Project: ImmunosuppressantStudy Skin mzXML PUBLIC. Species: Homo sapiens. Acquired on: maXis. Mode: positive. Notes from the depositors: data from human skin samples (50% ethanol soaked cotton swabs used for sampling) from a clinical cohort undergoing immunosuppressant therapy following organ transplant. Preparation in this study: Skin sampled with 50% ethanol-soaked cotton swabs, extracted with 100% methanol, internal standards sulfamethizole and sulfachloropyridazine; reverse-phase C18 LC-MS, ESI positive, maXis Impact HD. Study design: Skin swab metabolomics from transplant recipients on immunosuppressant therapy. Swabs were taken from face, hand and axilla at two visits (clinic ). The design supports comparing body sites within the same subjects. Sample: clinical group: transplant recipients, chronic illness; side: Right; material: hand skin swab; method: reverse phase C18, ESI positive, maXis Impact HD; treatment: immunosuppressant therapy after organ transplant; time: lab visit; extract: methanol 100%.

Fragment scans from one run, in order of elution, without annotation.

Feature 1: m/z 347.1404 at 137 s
123.042 15
125.058 26
139.041 28
153.056 70
154.062 27
155.067 14
170.058 18
181.065 11
183.079 21
185.080 45
208.088 12
209.090 12
211.076 100
212.081 12
215.078 13
218.072 12
225.093 24
232.090 15
233.099 15
251.105 15
257.096 15
275.108 17

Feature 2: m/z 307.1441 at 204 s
95.086 10
105.073 7
135.078 8
138.095 6
155.034 16
163.041 6
169.096 7
173.049 8
175.063 7
191.059 25
203.063 6
204.038 7
205.085 7
207.148 6
209.069 100
210.054 6
223.076 6
227.080 14
232.094 6
272.110 6
305.136 6
307.140 13

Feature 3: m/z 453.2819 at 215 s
123.042 6
151.111 5
165.016 4
167.092 4
173.149 4
175.075 8
202.128 4
205.121 5
211.089 4
235.097 5
245.141 6
251.125 5
274.147 4
335.187 5
373.251 4
394.190 4
433.255 10
434.259 5
435.272 9
436.276 5
451.267 35
453.281 100

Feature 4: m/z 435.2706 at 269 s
79.056 4
107.085 5
115.055 3
125.096 4
149.096 3
158.109 3
191.105 4
198.054 3
207.104 3
227.124 9
231.095 3
319.191 3
335.017 3
343.092 3
345.193 3
389.224 4
390.240 3
417.266 7
418.261 3
433.216 5
433.256 18
435.271 100

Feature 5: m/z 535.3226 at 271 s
93.069 11
119.084 11
123.081 14
129.089 12
131.072 11
133.085 24
135.106 16
167.060 11
177.102 14
259.167 19
273.149 12
279.116 16
333.167 12
335.187 19
394.228 13
417.222 13
419.240 15
477.284 13
532.279 12
533.272 21
533.307 76
535.322 100

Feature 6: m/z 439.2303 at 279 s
93.069 10
95.047 13
95.082 9
123.079 11
125.097 8
127.112 9
147.118 16
153.093 8
161.097 11
179.107 8
182.106 10
217.166 11
221.056 8
223.116 9
249.146 13
290.182 8
297.137 9
337.197 8
401.175 9
436.280 9
437.257 18
439.229 100

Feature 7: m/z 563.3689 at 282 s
111.078 22
125.094 16
147.116 13
149.092 15
153.089 21
177.056 15
189.125 14
213.107 13
214.112 15
229.162 14
279.157 17
307.155 13
365.157 13
365.192 14
379.200 14
403.232 16
421.252 15
447.270 15
463.297 14
561.305 20
561.343 39
563.365 100

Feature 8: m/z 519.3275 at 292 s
125.096 14
127.115 9
137.053 13
147.079 11
151.077 10
153.125 10
161.130 9
171.101 13
179.082 10
195.136 11
197.091 11
213.108 11
225.167 10
233.122 10
240.131 12
263.154 10
317.172 13
331.190 10
370.678 10
405.248 9
517.315 38
519.327 100

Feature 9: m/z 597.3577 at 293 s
111.080 6
139.074 7
160.123 7
162.077 7
163.111 7
181.084 8
195.098 6
209.117 6
227.131 10
277.139 6
352.226 7
379.207 7
409.184 7
423.201 12
424.199 6
435.235 7
507.336 6
561.332 6
580.343 7
581.328 6
595.344 14
597.359 100

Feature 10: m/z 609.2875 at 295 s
111.080 9
123.080 11
135.077 11
195.058 9
197.081 9
209.079 18
211.089 10
213.109 13
227.129 16
245.135 9
293.177 8
367.208 8
399.199 9
407.203 11
421.184 20
423.194 22
423.240 12
425.198 9
435.202 14
607.339 37
607.381 12
609.290 100

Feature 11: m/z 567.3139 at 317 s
109.098 11
139.114 15
143.110 13
149.094 23
173.121 18
193.130 15
207.102 16
211.096 11
227.124 16
251.125 12
263.156 12
273.175 12
299.204 14
323.154 11
379.207 24
381.223 12
407.205 15
422.259 12
507.325 11
565.333 26
565.373 26
567.312 100

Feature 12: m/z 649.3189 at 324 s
120.082 10
137.095 13
149.101 10
189.107 11
197.079 12
209.122 14
223.131 11
227.128 24
239.123 12
249.108 11
250.113 14
303.168 11
307.187 15
349.188 11
423.198 23
461.213 18
463.226 19
475.230 21
646.373 11
647.311 11
647.382 17
649.318 100
